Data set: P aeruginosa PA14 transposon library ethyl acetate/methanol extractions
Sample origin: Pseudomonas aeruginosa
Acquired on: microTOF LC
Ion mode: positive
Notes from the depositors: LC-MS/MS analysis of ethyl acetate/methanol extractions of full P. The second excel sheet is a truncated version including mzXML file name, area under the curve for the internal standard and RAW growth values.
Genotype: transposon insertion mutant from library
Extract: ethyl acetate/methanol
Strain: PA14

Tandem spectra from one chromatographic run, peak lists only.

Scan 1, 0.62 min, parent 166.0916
m/z	Intensity
77.0403	9
79.0590	3
91.0558	16
93.0710	5
95.0493	10
102.0517	1
103.0571	100
104.0604	9
105.0474	18
106.0518	2
107.0529	2
118.0666	4
120.0839	82
121.0858	14

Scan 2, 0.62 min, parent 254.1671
m/z	Intensity
98.0652	19
110.0696	8
111.0750	7
114.0571	7
120.0981	4
122.1112	7
125.0713	15
126.0801	5
140.0072	6
167.1217	49
177.1036	6
179.1498	6
179.9908	5
180.1533	5
195.1148	100
196.1182	15
197.1237	7
199.0164	6
216.9463	5
234.9541	9
235.0823	6
236.9624	6
237.1623	8
246.0753	5
252.1617	5

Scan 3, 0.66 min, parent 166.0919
m/z	Intensity
76.0901	1
77.0397	14
79.0545	8
84.9575	2
91.0554	14
93.0697	8
95.0512	16
102.0524	2
103.0555	100
104.0582	9
105.0460	16
106.0468	2
107.0504	2
118.0678	4
119.0721	3
120.0824	79
121.0853	8
129.0446	1

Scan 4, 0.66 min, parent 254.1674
m/z	Intensity
70.0600	6
97.0756	5
98.0578	5
111.0938	5
121.0836	7
125.0762	11
126.0757	7
134.0889	8
138.1116	4
154.0840	4
165.1058	4
167.1237	19
178.1379	4
179.1346	5
184.9739	4
194.1277	17
195.1143	100
195.1863	7
196.1201	13
211.1159	6
234.9463	11
237.1364	6
254.1696	12

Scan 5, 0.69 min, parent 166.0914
m/z	Intensity
77.0379	14
79.0549	5
81.0382	1
86.1009	1
91.0542	12
92.0616	1
93.0707	8
95.0506	15
102.0502	5
103.0555	100
104.0595	10
105.0472	21
106.0466	3
118.0656	1
119.0711	5
120.0829	93
121.0877	6
122.0911	1

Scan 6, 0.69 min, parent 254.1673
m/z	Intensity
98.0576	3
122.0975	5
125.0720	6
138.0964	3
150.0907	4
154.0734	4
166.1390	3
167.0110	2
167.1167	19
168.1280	6
178.0951	5
193.0969	2
194.1255	5
194.9582	2
195.1141	100
196.1204	15
198.9370	2
216.0338	3
217.9304	3
234.9364	3
235.9400	4
236.9576	3

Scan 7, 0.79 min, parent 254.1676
m/z	Intensity
70.0704	3
86.0653	3
98.0575	3
99.9091	2
108.0844	3
121.9475	4
122.0953	8
124.0966	3
125.0728	13
126.0712	8
149.1004	3
155.0741	4
157.0808	2
165.0687	3
166.1389	3
167.1181	17
168.1247	5
194.0811	3
195.1134	100
196.1183	13
198.9352	7
212.1353	7
216.9432	3
230.0923	2
234.9568	12
235.9593	3
237.1375	5

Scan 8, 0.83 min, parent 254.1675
m/z	Intensity
86.0831	5
97.0754	7
98.0591	11
104.9598	4
120.9502	4
125.0728	20
126.0784	8
154.0678	5
158.1131	7
167.1210	23
168.1414	8
174.9785	7
184.9736	4
186.0153	5
195.1137	100
196.1167	16
218.9194	4
226.0592	4
234.9566	8

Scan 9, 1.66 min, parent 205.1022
m/z	Intensity
84.0784	7
115.0602	23
117.0611	17
118.0672	100
130.0688	22
132.0813	6
138.0215	9
141.0557	6
142.0642	24
143.0795	32
144.0759	15
145.0816	6
146.0599	72
147.0607	10
152.9623	5
170.0615	28
171.0633	7
185.0170	6
188.0771	15

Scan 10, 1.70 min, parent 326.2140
m/z	Intensity
70.0670	11
71.0664	9
85.0867	9
86.0950	13
94.0723	7
95.9859	10
96.0984	8
98.0640	7
116.0693	6
117.0705	11
146.0269	6
150.0986	8
158.0100	9
167.1456	10
175.0799	7
178.1293	5
183.1492	8
186.0155	6
186.9294	7
188.0553	7
190.0378	15
194.0903	10
211.1491	10
213.1222	100
214.1292	26
221.1226	7
229.0401	7
236.9007	8
244.0866	5
250.0880	7
252.0979	5
277.0777	6
295.0685	5

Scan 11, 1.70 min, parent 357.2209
m/z	Intensity
84.0434	6
101.1106	5
115.0859	9
129.1024	7
130.0529	6
147.0775	47
148.0697	8
157.0651	9
185.0258	9
185.1646	7
214.9673	8
217.1221	10
225.0735	8
227.1014	18
228.1631	5
229.1559	5
240.1294	13
244.1298	100
247.1333	6
258.0735	9
263.0810	10
268.0597	6
285.0707	6
295.1122	6
313.1060	6
340.0541	7

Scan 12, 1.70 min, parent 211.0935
m/z	Intensity
68.0526	8
70.0653	11
92.0433	9
101.1042	9
141.0482	10
142.0720	6
148.0597	10
153.0570	6
154.0759	11
155.1538	11
167.0644	9
168.0693	100
169.0650	5
169.1348	5
170.0898	7
179.0577	7
182.0811	16
183.0976	34
185.0952	11
193.0622	9
196.0665	60
197.0664	11

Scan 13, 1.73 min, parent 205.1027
m/z	Intensity
90.9947	4
91.0549	22
92.0496	3
105.0660	4
115.0556	25
116.0566	4
117.0589	34
118.0670	86
119.0665	13
127.0540	5
128.0533	4
130.0670	34
131.0654	6
132.0825	42
133.0711	3
136.0074	3
141.0608	4
142.0689	28
143.0746	59
144.0808	53
145.0692	3
146.0611	100
147.0631	8
148.1685	3
149.1088	3
157.0733	4
159.0893	9
160.0751	8
168.0014	3
170.0601	20
170.9637	3
171.0616	4
172.0823	3
188.0723	27
190.1153	4
197.0321	3

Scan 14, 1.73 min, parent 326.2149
m/z	Intensity
70.0679	6
86.0975	13
98.0641	7
116.0732	28
120.0549	4
133.0797	6
136.0817	7
146.0349	5
156.0844	4
160.0591	6
165.0554	6
170.1147	5
172.0739	5
174.0360	6
183.1495	5
191.0216	6
198.1341	6
205.1006	8
213.1248	100
214.1304	13
215.1265	6
216.1093	5
232.0989	4
235.1091	7
237.1071	9
257.0305	6
277.0569	6
303.0935	5

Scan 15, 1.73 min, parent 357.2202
m/z	Intensity
70.0629	5
84.0786	5
86.0987	4
98.0957	5
101.0211	5
101.0723	4
110.0283	5
115.0861	5
119.0861	7
129.1026	4
130.0511	17
131.0508	5
139.0872	5
141.0106	7
142.0646	4
147.0792	24
148.1004	4
172.9446	6
183.1495	10
185.1648	16
199.1132	5
211.1111	5
222.1192	5
226.1270	5
227.0192	6
227.1000	6
228.1057	4
229.1572	5
237.0973	5
239.1136	4
240.1397	5
244.1290	100
245.1354	17
247.1301	10
281.1031	5
314.1224	4

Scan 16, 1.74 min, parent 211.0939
m/z	Intensity
118.0589	6
120.0828	7
128.0474	5
133.9783	8
138.1266	8
141.0544	6
143.0692	7
146.9684	7
154.0683	7
155.1541	7
165.0486	4
166.0573	6
168.0669	100
169.0695	29
181.0851	4
182.0785	11
183.0919	38
184.0887	9
186.0506	4
192.0625	7
193.0797	17
196.0629	61
196.9874	6
197.0672	7

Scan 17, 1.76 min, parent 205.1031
m/z	Intensity
90.0487	2
91.0566	7
103.0556	1
104.0479	1
105.0667	3
115.0557	22
116.0592	5
117.0613	16
118.0664	90
119.0682	7
120.0689	1
127.0540	3
128.0566	3
129.0519	1
130.0645	16
131.0733	2
132.0813	20
133.0834	2
140.0510	1
141.0583	3
142.0651	42
143.0739	42
144.0808	37
145.0778	4
146.0608	100
147.0652	8
155.0585	5
158.0815	1
159.0909	12
160.0994	3
170.0600	22
171.0637	3
172.0656	2
173.9939	1
188.0731	15
189.0775	3

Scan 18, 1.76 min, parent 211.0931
m/z	Intensity
86.0952	3
135.0058	3
145.0430	3
167.0691	2
168.0699	48
169.0741	16
177.0508	3
181.0836	5
182.0838	6
183.0893	24
184.1005	9
185.0955	2
191.1185	3
192.0713	3
196.0635	40
197.0679	7
211.0896	100

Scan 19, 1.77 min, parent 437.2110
m/z	Intensity
70.0680	6
116.0316	7
123.0767	4
136.0756	57
154.0525	6
166.0902	4
181.0586	4
188.0643	10
189.0737	12
191.0568	5
197.0231	4
203.1028	100
204.1023	9
207.1149	21
213.0375	3
213.1168	6
217.1037	5
230.1125	10
240.1298	6
243.0922	4
249.0714	7
262.1550	5
276.0711	5
279.0232	3
279.1336	5
306.9229	7
331.2267	5
334.0399	3
359.1572	5
367.1740	4
370.1479	3

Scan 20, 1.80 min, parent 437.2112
m/z	Intensity
70.0653	9
119.0513	6
136.0757	67
137.0798	6
141.1089	5
146.0579	5
150.0597	5
167.0937	5
169.1350	6
170.0564	4
177.0761	6
181.0678	6
182.0555	4
188.0690	7
190.0800	4
192.1154	6
193.1415	5
203.1035	100
204.0975	6
205.0843	11
207.1114	25
213.1252	6
229.0886	4
233.0611	6
246.1125	7
258.0942	4
262.1136	4
270.1197	5
285.0710	5
287.0546	4
308.1187	7
327.1788	4
338.7392	7
339.1617	4
357.0341	6
372.1369	4

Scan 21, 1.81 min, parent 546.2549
m/z	Intensity
70.0650	10
72.0802	4
96.0797	5
119.0791	5
127.0899	7
143.1225	5
148.0594	4
157.0980	24
167.0772	6
170.0864	4
171.0730	4
184.1167	4
185.0966	31
187.1100	32
188.1116	8
195.0863	4
203.1083	9
204.1088	4
215.1381	19
220.0909	4
230.1184	12
235.0955	48
245.0786	8
246.1225	5
290.1080	5
298.1340	8
312.1596	4
314.1341	8
317.6794	6
332.1469	100
333.1460	18
334.1562	4
408.1726	4
424.2312	4
467.7230	5
527.2941	5

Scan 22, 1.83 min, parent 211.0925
m/z	Intensity
82.0511	1
104.0476	1
105.0382	1
110.0681	3
115.0584	1
119.0580	2
120.0825	1
126.0856	1
128.0542	1
137.9840	2
140.0582	1
141.0579	3
155.1536	2
166.0612	2
167.0602	3
168.0695	100
169.0708	15
172.0650	1
181.0790	4
182.0814	6
183.0910	34
184.0940	4
188.9739	1
192.0775	1
193.0740	3
194.0812	1
196.0628	44
197.0684	10

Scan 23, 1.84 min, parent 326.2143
m/z	Intensity
70.0665	4
71.0717	3
86.1008	4
116.0713	10
126.0570	3
141.1389	3
150.0594	4
151.0448	4
152.0727	4
157.0409	3
163.0236	4
169.1000	5
172.0435	4
183.1461	7
184.1509	3
190.0356	12
195.1215	3
205.1113	4
208.1071	6
211.1433	3
213.1229	100
214.1268	16
215.1446	4
227.1530	3
229.1459	5
231.1282	3
240.1291	3
247.2332	4
260.1148	4
270.0457	3
283.1258	4
291.1288	4
293.1006	3
303.0261	3
310.1015	3
324.1529	3

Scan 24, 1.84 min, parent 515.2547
m/z	Intensity
70.0631	11
102.0613	5
124.0683	7
127.0824	6
133.0573	7
141.1086	8
155.0828	13
159.1004	4
166.0568	4
169.1005	5
186.1218	22
187.1286	12
188.1075	5
200.1032	5
205.0845	33
211.1155	4
214.1174	10
230.1156	6
237.1359	4
239.0636	4
244.1341	9
256.1211	5
257.1422	7
293.1224	5
302.1368	100
303.1369	8
304.1347	7
312.1927	6
315.0486	6
344.1918	4
357.1658	4
381.1815	4
383.2043	5
404.1766	4
408.1974	6
411.1776	4

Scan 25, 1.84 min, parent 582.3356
m/z	Intensity
84.0433	6
101.1041	4
129.1021	100
130.1018	8
167.0825	6
193.1234	4
195.1094	7
203.0988	5
212.0993	13
215.1393	91
216.1408	9
217.1500	5
225.1210	8
240.1328	41
241.1376	10
245.1337	4
254.1562	9
257.1599	7
268.1324	4
307.1677	5
327.2036	5
333.1425	4
343.2319	28
350.1626	7
351.1664	22
368.1891	24
369.1953	10
382.1873	5
424.1515	4
437.2535	4
443.1443	4
465.2405	12
484.2916	6
486.1371	4
564.3080	4
565.2975	13

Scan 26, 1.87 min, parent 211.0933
m/z	Intensity
117.0566	1
140.0537	2
167.0610	2
168.0694	100
169.0706	15
170.0709	1
181.0797	3
182.0847	3
183.0915	39
184.0948	4
192.0731	1
193.0753	1
196.0632	43
197.0666	11

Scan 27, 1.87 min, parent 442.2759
m/z	Intensity
70.0654	8
86.0959	8
130.0514	1
133.0613	5
147.0779	10
169.1364	3
173.1318	8
185.1640	14
197.1337	1
211.1433	1
213.0880	27
214.0889	4
227.1003	5
230.1137	100
231.1168	8
233.0699	18
234.0735	2
244.1297	25
245.1342	2
313.8731	1
326.2036	1
329.1866	2

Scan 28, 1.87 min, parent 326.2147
m/z	Intensity
70.0639	6
71.0689	5
84.0433	7
86.0935	14
110.0749	7
116.0728	28
126.0570	5
129.1095	7
134.0739	7
147.0298	14
160.0909	5
166.0733	6
183.1475	6
184.1510	6
190.0445	5
197.1927	6
198.1156	6
203.1170	4
209.1014	5
211.1433	4
213.1237	100
214.1246	27
224.0036	6
225.0733	4
233.1385	4
235.2063	7
240.0502	4
244.1561	5
245.0932	4
252.0268	5
264.0774	5
272.1868	4
285.1027	5
298.0978	7
301.0876	6
310.1802	4

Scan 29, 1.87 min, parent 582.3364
m/z	Intensity
70.0652	9
84.0472	14
84.0834	23
101.1105	12
129.1036	100
130.1109	10
134.0444	11
169.1347	11
171.0633	10
180.0725	11
197.1300	11
199.1127	10
210.1535	12
215.1389	49
216.1332	17
222.1187	13
233.0995	13
236.1554	9
239.1524	10
240.1336	20
242.1484	12
244.1340	19
258.1142	12
307.1119	9
324.0948	11
326.2118	20
343.2301	18
351.1604	13
366.1234	10
368.1920	31
395.2185	10
427.0577	9
495.2015	11
554.1927	9
564.3068	9
582.3297	40

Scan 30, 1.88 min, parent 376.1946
m/z	Intensity
72.0801	9
84.0459	9
86.0990	21
95.0515	9
125.0731	34
136.0782	11
140.0054	8
140.0808	8
152.0728	10
154.1062	19
155.1219	8
167.0769	8
170.0560	9
176.0848	8
181.0974	17
183.1544	9
196.1111	11
220.1472	24
227.1435	9
229.1526	43
230.1602	15
239.1432	29
240.1423	18
245.0732	10
261.1130	8
266.1485	11
267.1438	13
276.1763	8
287.1512	9
294.1830	23
295.1710	9
300.1372	8
312.1896	100
313.1939	22
341.1477	15
376.1925	9

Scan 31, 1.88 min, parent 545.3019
m/z	Intensity
72.0855	8
86.0949	9
89.0713	10
119.0816	17
131.1015	9
142.0871	12
167.1035	8
173.0867	9
185.0912	20
187.1076	15
195.0824	17
199.1051	26
202.1193	13
203.1045	13
213.0825	10
215.1370	100
216.1462	10
230.1153	70
231.1195	34
235.0938	14
259.0982	9
261.1233	9
269.1144	8
270.1401	10
287.1404	10
298.1757	13
313.3314	10
314.1405	11
316.1821	23
331.1669	17
332.1488	29
337.1684	10
386.1727	10
408.2748	9
427.2213	10
443.3189	10

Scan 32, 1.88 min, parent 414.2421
m/z	Intensity
86.0949	8
101.0721	15
102.0548	11
127.0824	9
129.1023	5
130.0455	7
136.0740	7
147.0755	31
155.0822	8
156.0804	8
168.0869	7
169.1347	8
171.1717	7
197.1479	5
199.0498	8
200.1484	6
203.1017	7
212.1634	11
213.1264	45
214.1322	8
223.0887	8
228.0955	8
231.1185	6
244.1281	100
245.1385	11
249.1512	6
255.1021	5
267.1106	5
268.1703	6
273.1657	6
274.1384	5
290.1400	6
304.1590	9
315.1731	8
350.1418	5
393.1305	8

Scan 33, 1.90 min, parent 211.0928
m/z	Intensity
90.0364	2
91.0371	1
95.0640	2
98.0306	2
107.0401	1
119.0790	1
121.0835	2
128.0688	2
140.0587	1
142.0568	2
146.0808	1
153.0412	2
155.1538	1
158.0892	2
166.0652	4
166.1227	1
167.0645	2
168.0695	100
169.0727	15
170.0697	3
178.0442	1
181.0803	3
182.0858	4
183.0926	35
184.0961	5
185.0605	1
193.0813	3
194.0713	2
195.0740	3
196.0625	49
197.0646	11

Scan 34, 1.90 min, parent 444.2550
m/z	Intensity
70.0671	16
84.0493	4
86.0935	7
87.0558	3
130.0544	12
133.0501	3
140.1111	4
147.0774	26
148.0829	5
156.1042	3
169.1352	10
170.0479	4
170.1219	3
173.1247	18
185.0978	3
185.1654	15
186.1732	5
188.0728	4
197.1280	16
212.0986	5
213.0889	24
215.1306	6
226.1198	6
227.1022	34
228.1152	3
230.1170	73
231.1137	12
233.0691	19
234.0794	6
244.1301	100
245.1340	10
268.1431	7
286.1802	4
298.1421	3
300.0602	4
307.6822	3

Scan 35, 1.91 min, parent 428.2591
m/z	Intensity
70.0652	3
86.0968	8
99.0574	3
110.0750	3
120.0803	3
126.0714	2
129.1096	3
130.0507	12
147.0751	39
153.0649	2
157.1316	11
158.1373	4
159.1408	2
183.1442	2
185.1665	3
197.1319	4
198.1158	2
199.1039	2
211.1435	3
217.1191	5
218.0979	3
226.1187	3
227.1035	9
230.1604	4
243.1415	2
244.1297	100
245.1331	7
248.1062	3
252.8068	2
256.1316	2
277.7890	3
286.0940	4
304.8377	2
339.0792	2
357.2024	3
407.2712	2

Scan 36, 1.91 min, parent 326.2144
m/z	Intensity
70.0652	13
86.0950	10
87.1016	4
116.0710	15
126.0500	10
128.0544	6
130.0528	5
146.0269	9
164.0753	4
169.0768	6
172.0452	6
179.0898	5
183.1483	5
185.1645	7
187.0253	5
190.0399	7
194.0815	5
208.0338	6
211.1435	8
213.1246	100
214.0684	3
214.1345	15
217.1409	4
218.0717	6
223.0603	5
229.1559	6
235.1185	5
249.1011	5
254.0345	7
261.1133	5
270.1299	5
278.1253	7
282.1938	6
312.1143	4
319.1122	6
322.0909	5

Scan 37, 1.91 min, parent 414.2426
m/z	Intensity
70.0664	10
86.0950	5
87.1033	3
101.0679	2
111.0803	2
115.0927	3
116.0726	2
129.0517	3
130.0514	16
131.0485	3
143.1224	3
147.0757	25
148.0752	7
149.0852	3
163.0889	2
169.0519	2
171.1524	2
196.1381	2
198.0889	3
199.1099	2
205.0932	2
213.1238	34
214.1251	5
215.1302	2
221.0941	3
227.1027	14
229.1559	7
233.0608	2
239.1723	2
244.1288	100
245.1341	8
248.1664	3
286.1802	3
317.1454	3
347.1073	3
348.8671	3

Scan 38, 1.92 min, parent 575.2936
m/z	Intensity
98.0703	12
116.0726	9
120.0798	21
167.1183	11
171.1134	9
195.1069	10
199.0621	13
200.1305	10
213.0837	11
215.1323	10
216.1422	14
217.1307	35
218.1362	14
226.1136	25
230.1121	14
234.1063	15
244.1361	16
245.1292	28
263.1255	11
274.1360	9
278.1184	10
283.1476	12
303.1596	12
305.1679	12
314.1282	10
324.1648	25
331.1613	68
332.1581	15
341.2069	12
372.1611	9
428.2138	100
429.2248	18
436.1951	8
486.2220	9
512.2825	9
539.1565	9

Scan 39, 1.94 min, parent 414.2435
m/z	Intensity
70.0644	16
86.0965	8
101.0700	2
115.0838	5
116.0701	3
125.1070	2
130.0513	11
131.0505	4
143.1184	16
147.0767	52
148.0751	3
150.0751	2
170.1059	2
171.1493	4
173.0867	2
179.0935	2
183.1518	3
192.0267	2
198.1281	4
203.0989	2
213.1234	32
214.1252	3
227.1047	18
228.1081	2
229.1557	2
234.1225	2
244.1305	100
245.1344	10
246.1371	2
250.1079	2
282.0651	2
284.1027	2
298.1419	2
337.9414	2
348.0934	2
385.1714	2

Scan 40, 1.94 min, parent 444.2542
m/z	Intensity
70.0652	19
84.0434	10
116.0726	13
128.1120	10
130.0527	10
133.0647	17
147.0827	22
165.1055	12
169.1339	23
170.1254	10
173.1256	16
185.0908	18
185.1644	32
186.1623	9
197.1301	11
198.1371	12
212.9347	10
213.0883	25
227.1072	55
228.1052	18
230.1139	100
231.1028	66
232.0983	17
242.1087	11
244.1295	82
245.1316	13
277.0987	11
280.1629	11
329.1282	13
333.1776	10
337.1451	10
344.1843	9
416.1559	10
426.1625	10
428.2177	15
444.2589	10
